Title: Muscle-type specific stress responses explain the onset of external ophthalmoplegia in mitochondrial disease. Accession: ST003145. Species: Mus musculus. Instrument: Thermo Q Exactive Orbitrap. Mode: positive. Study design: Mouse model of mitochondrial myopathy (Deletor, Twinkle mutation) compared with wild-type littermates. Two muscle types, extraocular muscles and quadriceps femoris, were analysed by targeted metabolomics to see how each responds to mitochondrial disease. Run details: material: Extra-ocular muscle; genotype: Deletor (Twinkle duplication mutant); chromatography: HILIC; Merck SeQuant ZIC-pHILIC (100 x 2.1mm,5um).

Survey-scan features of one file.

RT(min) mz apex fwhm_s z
6.84 112.051 2.1e5 8 -
6.84 232.111 1.0e5 9 -
6.84 250.051 1.0e5 13 -
6.84 141.113 1.0e5 13 -
6.84 189.087 8.9e4 19 -
6.86 198.185 2.7e5 189 -
6.86 200.085 2.0e5 8 -
6.86 154.063 1.8e5 17 -
6.86 59.073 1.7e5 28 -
6.88 152.071 1.0e5 20 -
6.90 119.035 2.5e5 7 -
6.92 381.071 2.7e5 19 -
6.92 361.099 1.4e5 29 -
6.92 118.082 1.1e5 8 -
6.94 353.145 1.4e5 64 -
6.94 212.090 9.5e4 12 -
6.96 191.103 7.3e5 25 -
6.96 360.107 3.5e5 26 -
6.96 205.120 2.8e5 12 -
6.96 197.059 2.7e5 21 -
6.96 261.127 2.7e5 32 -
6.96 59.073 2.0e5 5 -
6.96 78.066 1.8e5 15 -
6.96 188.201 1.7e5 15 -
6.96 264.170 1.1e5 22 -
6.96 381.084 9.6e4 16 -
6.98 82.053 1.6e6 12 -
6.98 62.043 1.6e6 22 -
6.98 62.037 1.1e6 25 -
6.98 364.136 4.3e5 20 -
6.98 212.118 3.0e5 86 -
6.98 200.045 1.0e5 20 -
6.99 182.190 1.1e5 20 -
7.01 86.096 1.8e6 6 -
7.01 219.086 4.2e5 18 -
7.01 137.041 3.0e5 6 -
7.01 61.029 1.0e5 5 -
7.01 98.096 9.7e4 14 -
7.03 237.097 4.0e5 19 -
7.03 186.185 1.6e5 60 -
7.05 133.105 1.5e6 6 -
7.05 228.098 6.0e5 25 -
7.05 122.069 2.5e5 18 -
7.05 688.154 1.5e5 21 -
7.07 85.028 3.9e5 14 -
7.07 104.107 3.0e5 12 -
7.07 254.123 1.6e5 30 -
7.09 61.038 8.9e5 15 -
7.09 112.051 4.4e5 25 -
7.09 59.073 3.9e5 8 -
7.09 122.075 3.6e5 19 -
7.09 259.079 1.2e5 12 -
7.11 328.223 3.9e5 35 1
7.11 184.064 2.8e5 24 -
7.11 239.149 1.8e5 14 -
7.11 62.044 1.0e5 13 -
7.11 319.115 1.0e5 16 -
7.11 141.113 9.1e4 8 -
7.13 61.053 2.4e5 13 -
7.13 204.202 1.9e5 13 -
7.13 166.053 1.4e5 15 -
7.15 132.096 3.7e5 14 -
7.15 118.082 1.5e5 8 -
7.15 129.102 1.1e5 14 -
7.17 368.191 5.9e5 16 -
7.17 266.151 2.8e5 17 -
7.17 204.151 2.6e5 7 -
7.17 61.045 1.7e5 15 -
7.17 119.083 9.0e4 17 -
7.19 145.061 1.2e6 6 -
7.19 118.082 1.9e5 6 -
7.19 243.170 1.1e5 12 -
7.21 85.028 8.7e5 8 -
7.21 141.066 2.1e5 20 -
7.21 204.080 9.6e4 9 -
7.23 132.111 2.4e5 10 -
7.23 129.066 2.1e5 13 -
7.23 99.092 9.3e4 12 -
7.25 58.065 1.2e6 17 -
7.25 173.128 4.2e5 16 -
7.25 151.097 3.7e5 21 -
7.25 120.066 8.9e4 9 -
7.27 59.061 1.7e6 17 -
7.27 102.055 1.6e6 14 -
7.27 308.181 7.1e5 13 -
7.27 276.155 5.6e5 10 -
7.27 148.060 3.6e5 20 -
7.27 251.185 3.0e5 193 -
7.27 320.181 2.3e5 12 -
7.27 90.091 2.2e5 5 -
7.27 209.154 2.1e5 10 -
7.27 162.112 2.1e5 14 -
7.27 180.159 1.2e5 8 -
7.29 145.061 1.6e6 12 -
7.29 116.107 8.8e5 23 -
7.29 130.050 7.4e5 15 -
7.29 59.073 5.8e5 12 -
7.29 370.233 5.7e5 19 1
7.29 154.107 2.1e5 13 -
7.29 139.050 1.9e5 12 -
